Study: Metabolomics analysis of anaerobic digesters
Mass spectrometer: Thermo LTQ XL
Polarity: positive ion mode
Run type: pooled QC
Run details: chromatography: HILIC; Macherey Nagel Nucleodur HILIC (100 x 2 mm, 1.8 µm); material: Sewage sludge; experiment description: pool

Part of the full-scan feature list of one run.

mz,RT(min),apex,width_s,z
59.060,0.06,2.8e5,7,-
88.075,0.13,3.3e5,7,-
288.117,0.14,7.9e3,12,-
164.110,0.16,1.4e5,4,-
101.071,0.19,2.5e4,30,-
165.113,0.21,1.1e4,15,-
81.044,0.21,9.5e3,12,-
325.072,0.22,1.3e4,11,-
286.121,0.22,9.4e3,10,-
89.079,0.22,8.6e3,14,-
59.060,0.24,2.7e5,10,-
287.116,0.25,8.2e4,12,-
60.044,0.27,3.7e5,10,-
88.075,0.27,3.3e5,7,-
111.066,0.27,1.8e4,16,-
114.091,0.27,1.4e4,10,-
286.107,0.28,9.5e3,26,-
133.027,0.32,1.2e4,4,-
64.015,0.35,2.9e5,9,-
415.325,0.35,9.8e3,9,-
59.060,0.36,2.3e5,7,-
144.982,0.36,6.5e4,9,-
440.902,0.36,9.1e3,3,-
260.933,0.38,1.3e5,14,-
277.960,0.38,4.2e4,19,-
262.929,0.38,1.5e4,19,-
268.103,0.40,1.5e5,12,1
358.240,0.40,4.9e4,8,1
330.209,0.41,3.1e5,5,1
344.225,0.41,2.0e5,6,1
316.193,0.41,5.2e4,7,-
351.138,0.41,1.0e4,8,-
180.976,0.43,1.5e4,11,-
60.044,0.44,3.5e5,9,-
64.015,0.46,2.1e5,6,-
171.149,0.46,5.8e4,25,-
424.362,0.46,1.1e4,15,-
60.044,0.47,3.8e5,4,-
634.506,0.47,1.1e4,4,1
105.042,0.47,7.7e3,22,-
427.377,0.54,7.1e4,5,1
88.075,0.55,2.8e5,16,-
536.436,0.55,3.4e4,6,1
279.158,0.55,1.2e4,8,-
391.284,0.55,9.3e3,16,-
270.279,0.57,3.9e4,4,-
149.022,0.57,1.5e4,12,-
296.225,0.57,1.0e4,6,-
310.241,0.57,7.6e3,8,-
267.171,0.58,1.6e4,11,-
333.299,0.60,6.5e4,6,1
372.274,0.60,3.6e4,5,-
264.159,0.60,2.0e4,5,-
277.127,0.60,1.1e4,5,-
361.331,0.60,1.1e4,4,-
378.357,0.60,8.8e3,4,-
393.285,0.60,8.4e3,4,-
203.121,0.60,7.8e3,7,-
350.326,0.62,5.3e4,6,1
308.170,0.62,5.0e4,7,-
291.143,0.62,3.4e4,4,-
391.342,0.62,1.7e4,7,-
228.961,0.62,1.6e4,14,-
133.027,0.62,1.5e4,15,-
364.341,0.62,1.5e4,7,1
347.315,0.62,9.8e3,7,-
422.384,0.62,7.5e3,5,-
319.284,0.63,3.0e4,7,-
286.143,0.63,2.4e4,6,-
151.096,0.63,2.3e4,6,-
466.409,0.63,1.7e4,7,-
245.988,0.63,1.5e4,12,-
322.186,0.63,8.9e3,7,-
415.211,0.65,9.6e4,5,1
336.311,0.65,3.6e4,6,-
540.534,0.65,1.6e4,7,1
568.565,0.65,1.5e4,7,1
286.237,0.65,1.3e4,4,-
249.206,0.65,1.3e4,7,-
308.279,0.65,1.1e4,3,-
554.549,0.65,9.6e3,7,-
209.153,0.65,9.1e3,12,-
432.237,0.66,1.2e5,6,1
357.311,0.66,5.2e4,5,-
408.368,0.66,1.8e4,9,-
293.195,0.66,1.2e4,5,-
473.264,0.66,1.2e4,5,-
291.216,0.66,1.1e4,4,-
233.174,0.66,1.1e4,6,-
291.252,0.66,9.8e3,6,-
228.232,0.66,9.7e3,6,-
408.931,0.66,7.5e3,14,-
445.232,0.68,3.1e4,5,1
425.135,0.68,2.9e4,5,1
394.352,0.68,2.9e4,6,1
216.159,0.68,2.8e4,6,-
474.248,0.68,1.9e4,4,-
377.326,0.68,1.7e4,10,-
235.154,0.68,1.6e4,7,-
351.248,0.68,1.2e4,4,-
227.127,0.68,1.1e4,14,-
369.169,0.68,9.4e3,4,-
292.905,0.68,8.0e3,17,-
524.451,0.68,7.9e3,7,-
453.167,0.68,7.8e3,4,-
264.180,0.68,7.6e3,9,-
380.337,0.69,4.0e4,5,-
570.545,0.69,2.9e4,5,1
363.309,0.69,1.5e4,7,-
556.528,0.69,1.4e4,5,-
80.993,0.69,7.7e3,19,-
258.242,0.71,2.3e5,4,1
228.195,0.71,8.7e4,6,1
584.560,0.71,2.2e4,6,1
214.180,0.71,1.4e4,6,-
363.310,0.71,1.4e4,6,-
424.326,0.71,1.1e4,4,-
352.305,0.71,8.3e3,4,-
298.274,0.71,7.8e3,6,-
221.174,0.72,2.4e4,5,-
237.102,0.72,1.6e4,5,-
397.294,0.72,1.3e4,27,-
335.279,0.72,9.3e3,5,-
235.190,0.72,9.1e3,6,-
207.159,0.74,1.7e5,5,1
243.170,0.74,5.8e4,5,-
224.185,0.74,3.2e4,5,-
244.227,0.74,3.0e4,5,-
83.060,0.74,2.5e4,13,-
452.393,0.74,1.9e4,10,-
182.948,0.74,1.4e4,6,-
279.216,0.74,1.4e4,6,-
287.058,0.74,1.3e4,5,-
111.066,0.74,1.2e4,27,-
333.206,0.74,1.0e4,6,-
88.075,0.76,2.4e5,6,-
249.169,0.76,3.6e4,5,-
438.378,0.76,2.9e4,6,1
191.127,0.76,2.2e4,4,-
208.154,0.76,1.8e4,4,-
266.196,0.76,1.8e4,6,-
295.120,0.76,1.1e4,4,-
482.368,0.76,9.4e3,5,-
324.238,0.77,6.5e4,5,1
159.043,0.77,5.4e4,7,-
424.362,0.77,5.0e4,4,1
231.159,0.77,4.2e4,7,-
286.237,0.77,3.3e4,5,-
142.016,0.77,2.5e4,8,-
227.164,0.77,1.3e4,6,-
345.167,0.77,1.1e4,5,-
656.494,0.77,1.1e4,5,-
598.451,0.77,9.9e3,6,-
510.434,0.77,9.9e3,6,-
568.476,0.77,7.8e3,6,-
144.982,0.79,3.0e5,6,-
288.253,0.79,1.5e5,3,-
502.372,0.79,8.0e4,4,1
146.980,0.79,7.3e4,7,-
382.280,0.79,6.3e4,5,1
498.363,0.79,3.7e4,7,-
440.321,0.79,2.9e4,7,-
115.075,0.79,2.0e4,8,-
149.022,0.79,1.6e4,18,-
172.133,0.79,1.6e4,5,-
540.409,0.79,1.5e4,8,-
186.148,0.79,1.4e4,3,-
193.143,0.80,1.8e5,3,-
384.295,0.80,1.5e5,3,-
367.269,0.80,8.9e4,3,-
482.404,0.80,5.2e4,4,-
468.388,0.80,5.0e4,5,-
546.398,0.80,3.5e4,4,-
297.242,0.82,9.9e4,4,-
295.211,0.82,7.3e4,5,-
237.169,0.82,6.7e4,3,-
526.430,0.82,6.4e4,4,-
512.414,0.82,6.4e4,4,-
324.069,0.82,6.3e4,6,-
556.440,0.82,5.1e4,5,-
269.211,0.82,4.5e4,4,-
311.221,0.82,4.1e4,4,-
114.091,0.82,3.6e4,4,-
293.210,0.82,3.2e4,5,-
586.430,0.82,2.3e4,4,-
289.200,0.82,1.6e4,8,-
542.389,0.82,1.0e4,4,-
244.190,0.83,7.9e4,4,-
515.243,0.83,7.1e4,3,-
556.404,0.83,6.6e4,4,1
614.446,0.83,6.5e4,4,1
284.221,0.83,5.9e4,4,-
400.290,0.83,4.6e4,4,-
527.383,0.83,4.0e4,4,-
458.332,0.83,3.1e4,4,-
672.489,0.83,2.6e4,4,-
223.153,0.83,2.1e4,4,-
491.355,0.83,1.4e4,6,-
730.532,0.83,1.2e4,4,-
66.148,0.83,1.2e4,7,-
